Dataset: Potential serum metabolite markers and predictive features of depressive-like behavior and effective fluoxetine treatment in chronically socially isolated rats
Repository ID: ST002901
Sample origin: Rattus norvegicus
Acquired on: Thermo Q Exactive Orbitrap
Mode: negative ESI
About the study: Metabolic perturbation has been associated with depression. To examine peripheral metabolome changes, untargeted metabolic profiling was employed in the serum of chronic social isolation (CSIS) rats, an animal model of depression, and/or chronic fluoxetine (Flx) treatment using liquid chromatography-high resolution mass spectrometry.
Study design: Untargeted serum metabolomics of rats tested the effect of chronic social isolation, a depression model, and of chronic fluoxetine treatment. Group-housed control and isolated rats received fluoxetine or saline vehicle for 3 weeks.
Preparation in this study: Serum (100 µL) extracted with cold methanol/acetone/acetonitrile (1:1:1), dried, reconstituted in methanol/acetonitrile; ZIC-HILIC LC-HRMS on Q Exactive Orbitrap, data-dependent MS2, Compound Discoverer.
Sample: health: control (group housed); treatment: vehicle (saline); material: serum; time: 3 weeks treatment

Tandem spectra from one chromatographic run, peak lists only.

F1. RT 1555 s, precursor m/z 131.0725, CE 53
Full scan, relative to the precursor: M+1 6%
ProductMz | Height
----- | -----
55.4685 | 61
70.4008 | 52
80.7927 | 61
85.0663 | 100
89.5969 | 56
93.0674 | 65
102.5147 | 64

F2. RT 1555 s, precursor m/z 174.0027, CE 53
ProductMz | Height
----- | -----
61.9882 | 100
88.1688 | 13
127.8011 | 13

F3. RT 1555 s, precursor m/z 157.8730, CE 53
ProductMz | Height
----- | -----
51.6144 | 11
54.8610 | 12
57.9756 | 100
58.4482 | 12
66.6268 | 15
95.3486 | 15
157.8734 | 29

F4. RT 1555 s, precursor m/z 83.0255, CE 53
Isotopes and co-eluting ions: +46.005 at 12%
ProductMz | Height
----- | -----
58.5887 | 39
63.7581 | 42
66.0064 | 43
72.9871 | 47
83.0256 | 100

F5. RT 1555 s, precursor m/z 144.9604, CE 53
ProductMz | Height
----- | -----
57.8317 | 74
58.6789 | 100
60.5275 | 75
61.2584 | 78
71.9864 | 89

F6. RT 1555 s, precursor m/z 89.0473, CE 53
ProductMz | Height
----- | -----
71.0139 | 100
87.0093 | 67

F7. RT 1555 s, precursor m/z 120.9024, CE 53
ProductMz | Height
----- | -----
52.5870 | 80
66.7812 | 97
77.1235 | 98
82.0056 | 89
88.5628 | 99
88.6727 | 95
96.2606 | 98
111.4875 | 100

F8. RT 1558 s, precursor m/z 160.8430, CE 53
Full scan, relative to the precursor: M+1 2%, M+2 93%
ProductMz | Height
----- | -----
50.0380 | 4
54.5252 | 4
69.0432 | 4
74.1990 | 5
89.1482 | 5
160.8431 | 100

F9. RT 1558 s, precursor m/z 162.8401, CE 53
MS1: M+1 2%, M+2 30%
ProductMz | Height
----- | -----
57.9914 | 4
64.7870 | 4
66.3794 | 4
120.6857 | 5
144.6705 | 5
162.8403 | 100

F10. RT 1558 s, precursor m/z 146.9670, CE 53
ProductMz | Height
----- | -----
56.9697 | 3
61.9883 | 100
83.9108 | 5
87.9264 | 5
89.0251 | 6
133.0713 | 4

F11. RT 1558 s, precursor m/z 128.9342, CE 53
ProductMz | Height
----- | -----
65.2451 | 55
67.8456 | 53
75.2828 | 59
84.9436 | 100
91.9753 | 80

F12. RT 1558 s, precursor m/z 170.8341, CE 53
ProductMz | Height
----- | -----
50.6076 | 69
51.3444 | 59
62.3813 | 74
64.6657 | 63
70.6992 | 69
71.8076 | 71
73.1692 | 74
86.7386 | 73
87.4516 | 63
88.9713 | 73
139.5195 | 73
145.8004 | 76
147.6884 | 100
169.2990 | 92
170.8337 | 99

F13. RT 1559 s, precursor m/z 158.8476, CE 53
ProductMz | Height
----- | -----
50.4840 | 60
58.6453 | 73
79.6948 | 78
83.2736 | 82
97.0436 | 81
158.8472 | 100

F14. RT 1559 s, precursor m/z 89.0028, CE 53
ProductMz | Height
----- | -----
71.0139 | 100
87.0095 | 60

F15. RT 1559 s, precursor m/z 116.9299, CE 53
ProductMz | Height
----- | -----
71.0503 | 43
73.0295 | 39
99.9269 | 100
116.9300 | 61

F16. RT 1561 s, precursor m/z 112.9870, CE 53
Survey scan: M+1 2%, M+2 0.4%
ProductMz | Height
----- | -----
68.9958 | 100
80.9193 | 10
109.6863 | 11

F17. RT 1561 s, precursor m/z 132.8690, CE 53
ProductMz | Height
----- | -----
126.3256 | 10
132.8692 | 100

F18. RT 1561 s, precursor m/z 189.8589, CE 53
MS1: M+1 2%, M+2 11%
ProductMz | Height
----- | -----
61.9882 | 80
63.0543 | 16
76.8780 | 16
143.8666 | 100
161.8771 | 60

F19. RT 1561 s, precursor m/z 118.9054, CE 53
ProductMz | Height
----- | -----
59.0921 | 84
73.0909 | 100
77.7778 | 98
81.6076 | 93

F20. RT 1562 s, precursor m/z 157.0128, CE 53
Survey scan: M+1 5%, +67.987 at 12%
ProductMz | Height
----- | -----
56.5999 | 16
57.4321 | 16
58.4045 | 17
59.2039 | 17
63.5447 | 18
64.1485 | 16
65.8151 | 16
67.0200 | 15
89.0251 | 100
99.3592 | 19
130.5261 | 21

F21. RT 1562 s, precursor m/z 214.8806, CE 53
ProductMz | Height
----- | -----
63.1440 | 54
103.5929 | 96
107.5002 | 67
117.7505 | 80
122.8952 | 100
142.6743 | 76
162.2920 | 79

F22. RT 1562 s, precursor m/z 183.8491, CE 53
ProductMz | Height
----- | -----
57.9755 | 100
59.0156 | 19
61.1448 | 19
80.4558 | 23
98.1396 | 26

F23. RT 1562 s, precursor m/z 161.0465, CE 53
ProductMz | Height
----- | -----
65.1662 | 77
72.4362 | 78
84.2254 | 88
100.9600 | 91
101.3938 | 85
105.4023 | 100
150.0852 | 91

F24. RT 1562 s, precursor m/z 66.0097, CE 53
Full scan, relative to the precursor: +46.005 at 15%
ProductMz | Height
----- | -----
51.6183 | 5
63.1930 | 5
66.0098 | 100

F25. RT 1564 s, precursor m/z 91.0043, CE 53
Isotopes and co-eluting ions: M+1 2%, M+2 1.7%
ProductMz | Height
----- | -----
88.6788 | 100

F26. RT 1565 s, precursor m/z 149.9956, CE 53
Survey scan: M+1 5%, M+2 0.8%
ProductMz | Height
----- | -----
50.8207 | 87
51.1804 | 69
56.2031 | 85
62.4864 | 82
66.6006 | 86
104.1494 | 97
104.2673 | 100
108.9105 | 94

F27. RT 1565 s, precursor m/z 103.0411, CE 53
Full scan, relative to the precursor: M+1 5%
ProductMz | Height
----- | -----
57.0342 | 49
59.0136 | 100
73.0295 | 88
80.8952 | 57

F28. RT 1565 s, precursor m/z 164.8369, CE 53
ProductMz | Height
----- | -----
62.3950 | 18
68.5804 | 18
85.0290 | 22
111.6595 | 19
152.4478 | 21
159.4666 | 20
164.8365 | 100

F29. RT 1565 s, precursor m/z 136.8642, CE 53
ProductMz | Height
----- | -----
61.9339 | 28
75.9991 | 29
93.0354 | 100
135.1231 | 31
136.8640 | 99

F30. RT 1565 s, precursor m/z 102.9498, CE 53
ProductMz | Height
----- | -----
59.0136 | 100
83.8819 | 55
91.9752 | 66

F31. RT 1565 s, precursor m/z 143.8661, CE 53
ProductMz | Height
----- | -----
72.0785 | 75
77.8736 | 79
81.9296 | 77
96.0292 | 100
120.0050 | 80
124.1322 | 82
142.1194 | 91

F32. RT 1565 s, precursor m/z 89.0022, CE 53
ProductMz | Height
----- | -----
71.0139 | 100
72.9930 | 21
87.0094 | 71

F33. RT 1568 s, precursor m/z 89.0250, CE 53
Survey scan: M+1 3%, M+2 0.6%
ProductMz | Height
----- | -----
71.0140 | 3
87.0094 | 2
89.0251 | 100

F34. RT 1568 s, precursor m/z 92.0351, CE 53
ProductMz | Height
----- | -----
60.2395 | 7
67.5560 | 7
75.5758 | 8
92.0352 | 100

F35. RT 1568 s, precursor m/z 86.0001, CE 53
ProductMz | Height
----- | -----
59.5445 | 24
63.3438 | 24
75.1221 | 29
86.0002 | 100

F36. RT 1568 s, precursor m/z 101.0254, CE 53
ProductMz | Height
----- | -----
52.8968 | 100
58.0058 | 100
83.9184 | 97
94.4223 | 85

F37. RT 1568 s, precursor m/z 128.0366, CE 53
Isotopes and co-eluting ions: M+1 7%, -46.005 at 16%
ProductMz | Height
----- | -----
59.9922 | 70
72.0082 | 66
96.9133 | 60
128.0358 | 100

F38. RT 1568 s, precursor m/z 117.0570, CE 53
ProductMz | Height
----- | -----
73.0297 | 44
73.9861 | 36
99.9267 | 100
112.8757 | 38

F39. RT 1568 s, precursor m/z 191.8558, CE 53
ProductMz | Height
----- | -----
61.9883 | 100
69.4977 | 46
69.9997 | 41
80.3348 | 42
81.6261 | 53
84.5665 | 42
86.3353 | 42
145.8633 | 68

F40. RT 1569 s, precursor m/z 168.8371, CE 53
ProductMz | Height
----- | -----
67.0231 | 75
92.9940 | 86
94.9939 | 91
103.0786 | 97
118.8676 | 100
133.9167 | 94

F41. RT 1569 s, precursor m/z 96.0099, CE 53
ProductMz | Height
----- | -----
63.9836 | 40
65.6166 | 46
68.0143 | 100
68.4013 | 40

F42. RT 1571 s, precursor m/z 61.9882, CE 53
ProductMz | Height
----- | -----
61.9883 | 100

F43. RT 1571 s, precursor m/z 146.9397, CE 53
ProductMz | Height
----- | -----
58.9590 | 4
61.9883 | 100
82.8831 | 4
89.0252 | 5
102.9500 | 5

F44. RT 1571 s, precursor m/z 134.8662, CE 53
ProductMz | Height
----- | -----
55.3322 | 7
65.3141 | 9
93.6586 | 9
134.8666 | 100

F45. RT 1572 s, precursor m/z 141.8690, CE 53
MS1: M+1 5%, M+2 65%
ProductMz | Height
----- | -----
53.2218 | 75
129.8191 | 100

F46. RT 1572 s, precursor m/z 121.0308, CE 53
ProductMz | Height
----- | -----
59.0531 | 20
72.0136 | 19
88.0140 | 26
121.0309 | 100

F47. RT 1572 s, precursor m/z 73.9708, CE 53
ProductMz | Height
----- | -----
58.6837 | 75
70.4569 | 100

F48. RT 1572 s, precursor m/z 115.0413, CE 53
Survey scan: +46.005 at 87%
ProductMz | Height
----- | -----
56.5191 | 88
73.4436 | 88
75.0836 | 88
92.1663 | 100
100.8227 | 77

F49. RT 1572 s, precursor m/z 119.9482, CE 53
ProductMz | Height
----- | -----
56.4143 | 14
61.9884 | 100
66.9098 | 16
69.8490 | 15
79.1634 | 17
80.3879 | 16
110.7329 | 19

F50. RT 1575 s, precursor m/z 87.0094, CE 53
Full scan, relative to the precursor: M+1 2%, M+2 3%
ProductMz | Height
----- | -----
87.0094 | 100

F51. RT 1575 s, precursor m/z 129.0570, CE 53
ProductMz | Height
----- | -----
81.9378 | 26
82.9159 | 26
84.9438 | 100
108.8500 | 28

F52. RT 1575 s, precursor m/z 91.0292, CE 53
ProductMz | Height
----- | -----
72.2616 | 53
81.3968 | 63
91.0291 | 100

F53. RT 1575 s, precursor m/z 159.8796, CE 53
ProductMz | Height
----- | -----
50.0535 | 31
57.9755 | 61
141.8694 | 100
159.8805 | 61

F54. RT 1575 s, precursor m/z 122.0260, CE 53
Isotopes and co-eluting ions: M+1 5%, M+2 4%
ProductMz | Height
----- | -----
50.7377 | 46
61.9881 | 100
71.5499 | 46
84.5150 | 47
91.9754 | 75
96.8274 | 57
101.4514 | 68
118.2378 | 65

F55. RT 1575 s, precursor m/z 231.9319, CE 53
ProductMz | Height
----- | -----
53.0274 | 87
68.0533 | 89
84.8711 | 100
141.1865 | 90

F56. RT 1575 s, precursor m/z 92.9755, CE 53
ProductMz | Height
----- | -----
56.6963 | 72
63.8804 | 81
84.1684 | 100
85.0034 | 93

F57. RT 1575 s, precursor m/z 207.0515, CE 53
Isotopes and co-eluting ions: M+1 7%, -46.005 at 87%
ProductMz | Height
----- | -----
62.8622 | 83
63.7266 | 79
68.1665 | 95
114.6844 | 100

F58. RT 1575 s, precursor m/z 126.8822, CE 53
ProductMz | Height
----- | -----
53.9057 | 36
82.9466 | 100
91.9749 | 50
98.9540 | 47

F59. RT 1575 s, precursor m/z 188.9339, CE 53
ProductMz | Height
----- | -----
57.9949 | 100
59.0457 | 83
69.0487 | 68
77.9706 | 75
144.9605 | 98

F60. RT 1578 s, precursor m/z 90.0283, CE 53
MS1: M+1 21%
ProductMz | Height
----- | -----
52.0754 | 5
54.5703 | 6
64.1896 | 7
65.8977 | 6
73.1658 | 7
90.0284 | 100

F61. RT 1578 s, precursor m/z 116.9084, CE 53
ProductMz | Height
----- | -----
73.0295 | 43
99.9270 | 100
112.1289 | 33

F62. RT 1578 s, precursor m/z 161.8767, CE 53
ProductMz | Height
----- | -----
66.0020 | 35
132.9497 | 44
143.8666 | 100
161.8770 | 54

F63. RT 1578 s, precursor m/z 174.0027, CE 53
ProductMz | Height
----- | -----
61.9883 | 100
78.0648 | 10
87.9945 | 11
156.8646 | 12

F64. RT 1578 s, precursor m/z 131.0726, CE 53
ProductMz | Height
----- | -----
55.9243 | 36
61.9880 | 39
85.0661 | 50
92.8955 | 41
131.0727 | 100

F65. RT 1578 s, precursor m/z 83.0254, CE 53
ProductMz | Height
----- | -----
52.1364 | 41
60.8716 | 51
65.4459 | 50
66.0876 | 48
80.5793 | 55
83.0253 | 100

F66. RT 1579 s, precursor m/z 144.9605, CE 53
ProductMz | Height
----- | -----
63.6101 | 89
64.4752 | 83
70.6481 | 83
81.7815 | 100
85.6818 | 94
85.9478 | 87
87.7877 | 91
90.7761 | 94

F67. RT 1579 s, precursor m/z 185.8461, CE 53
ProductMz | Height
----- | -----
53.7695 | 32
57.9756 | 100
63.2709 | 39
71.1117 | 35
73.0008 | 35
79.9693 | 38
88.6004 | 39

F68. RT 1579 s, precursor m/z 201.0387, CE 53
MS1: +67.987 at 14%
ProductMz | Height
----- | -----
53.4564 | 33
86.4016 | 36
89.0253 | 100
118.2819 | 42
151.3380 | 44
185.7920 | 44

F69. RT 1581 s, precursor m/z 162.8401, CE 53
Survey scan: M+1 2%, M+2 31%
ProductMz | Height
----- | -----
54.2524 | 3
56.7422 | 5
73.2420 | 4
76.5945 | 4
78.6366 | 4
91.9743 | 5
93.2678 | 4
95.3082 | 4
103.4382 | 4
162.8401 | 100

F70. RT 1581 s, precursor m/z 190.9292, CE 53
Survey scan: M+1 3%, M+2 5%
ProductMz | Height
----- | -----
55.9189 | 50
60.4379 | 52
69.2574 | 48
102.9500 | 100
130.6189 | 55
136.2543 | 57

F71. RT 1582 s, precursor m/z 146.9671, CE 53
ProductMz | Height
----- | -----
55.9038 | 4
61.9882 | 100
89.0249 | 9
91.9759 | 4
108.1235 | 4

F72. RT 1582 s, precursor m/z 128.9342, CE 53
ProductMz | Height
----- | -----
58.7266 | 58
67.7980 | 64
84.9435 | 100

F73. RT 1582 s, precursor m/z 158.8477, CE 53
ProductMz | Height
----- | -----
58.3515 | 62
90.7467 | 49
110.5808 | 57
139.7388 | 82
158.8487 | 100

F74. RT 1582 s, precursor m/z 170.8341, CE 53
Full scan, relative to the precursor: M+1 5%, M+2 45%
ProductMz | Height
----- | -----
110.3683 | 52
169.1829 | 53
170.8344 | 100
